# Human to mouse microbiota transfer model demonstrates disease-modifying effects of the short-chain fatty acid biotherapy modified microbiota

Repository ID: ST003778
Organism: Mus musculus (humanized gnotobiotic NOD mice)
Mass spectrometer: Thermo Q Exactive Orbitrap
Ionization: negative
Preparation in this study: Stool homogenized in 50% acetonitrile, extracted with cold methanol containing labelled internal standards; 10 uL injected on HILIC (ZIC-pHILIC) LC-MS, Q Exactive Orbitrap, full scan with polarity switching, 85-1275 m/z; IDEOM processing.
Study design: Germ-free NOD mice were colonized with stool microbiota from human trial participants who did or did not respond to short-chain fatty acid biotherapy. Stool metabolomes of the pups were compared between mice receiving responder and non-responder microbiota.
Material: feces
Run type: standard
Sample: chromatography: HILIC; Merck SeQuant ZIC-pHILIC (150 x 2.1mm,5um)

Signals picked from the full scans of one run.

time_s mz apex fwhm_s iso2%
77 106.041 1.1e6 5 -
77 109.041 4.6e5 4 -
77 107.036 3.3e5 4 -
77 132.057 2.7e5 4 -
77 121.052 2.7e5 4 -
77 136.052 2.3e5 4 -
77 163.062 2.2e5 4 -
114 106.041 8.2e5 8 -
175 106.041 9.0e5 5 -
175 109.041 3.0e5 4 -
175 107.036 2.9e5 4 -
175 121.052 2.4e5 4 -
194 339.200 2.5e5 22 -
197 353.200 3.5e5 21 -
199 325.184 3.9e5 21 -
200 385.118 5.7e5 21 25
201 265.148 2.6e6 18 -
201 250.145 8.3e5 20 -
201 309.174 6.2e5 24 83
201 283.264 1.0e7 26 2
201 311.099 9.0e6 25 14
201 336.327 4.8e5 27 -
202 279.233 2.8e6 21 -
202 281.249 2.1e6 24 -
202 106.041 1.5e6 4 -
202 107.036 3.4e5 4 -
205 255.233 1.8e7 23 2
205 269.248 4.2e5 24 -
205 277.217 2.9e5 22 -
206 313.078 1.1e6 31 -
206 253.217 4.4e5 21 -
210 241.217 7.1e5 21 -
210 297.244 3.2e5 21 -
211 297.047 4.8e5 29 -
211 239.129 4.1e5 14 -
211 295.228 2.9e5 15 -
211 220.179 2.7e5 29 -
211 314.079 2.7e5 28 -
212 227.201 2.2e6 23 -
212 213.186 5.6e5 19 -
212 269.212 3.1e5 21 -
214 236.095 2.5e5 11 -
214 199.170 9.2e6 17 1
214 293.176 3.8e6 20 3
214 106.041 1.2e6 4 -
215 219.175 1.6e6 33 -
215 241.144 6.3e5 16 -
215 413.197 6.2e5 30 -
215 359.295 5.6e5 32 -
215 236.106 5.1e5 21 -
215 220.147 3.4e5 26 -
216 221.155 6.7e5 24 -
217 381.076 2.3e5 22 -
218 205.160 2.4e6 29 -
218 241.056 4.2e5 21 -
219 224.028 3.4e5 18 -
220 239.060 4.1e6 22 -
220 223.028 1.8e6 21 -
220 233.155 4.3e5 25 -
220 329.085 3.4e5 19 -
222 106.041 2.4e6 4 -
222 163.062 9.5e5 19 -
222 240.059 6.7e5 22 -
222 109.041 4.2e5 4 -
222 132.057 2.1e5 3 -
223 94.980 1.2e6 72 -
223 185.155 9.3e5 18 -
223 211.134 4.2e5 17 -
223 279.124 4.2e5 30 -
224 453.172 3.0e5 32 -
225 171.139 4.7e6 18 -
225 740.494 9.6e5 64 -
225 243.160 4.4e5 12 -
226 235.170 3.7e5 30 -
226 99.081 1.0e6 21 -
226 253.144 3.8e5 14 -
226 521.276 3.3e5 20 -
226 125.097 3.3e5 23 -
227 106.041 1.1e6 4 -
227 375.240 3.8e5 24 -
227 157.110 3.7e5 9 -
227 535.290 3.1e5 64 -
227 498.213 2.7e5 24 -
227 604.253 2.1e5 23 -
229 520.271 1.1e6 21 -
229 378.299 3.0e5 20 -
229 324.138 2.3e5 16 -
230 157.123 5.0e7 12 -
230 221.118 5.0e5 10 -
231 375.290 5.0e7 27 4
231 498.289 4.0e7 21 9
231 459.273 5.9e5 25 -
231 397.272 3.1e5 22 -
231 542.252 3.0e5 21 -
231 997.582 2.3e5 12 -
232 106.041 1.9e6 4 -
232 109.041 8.4e5 5 -
232 107.036 5.9e5 6 -
232 145.051 3.7e5 5 -
232 179.057 2.9e5 6 -
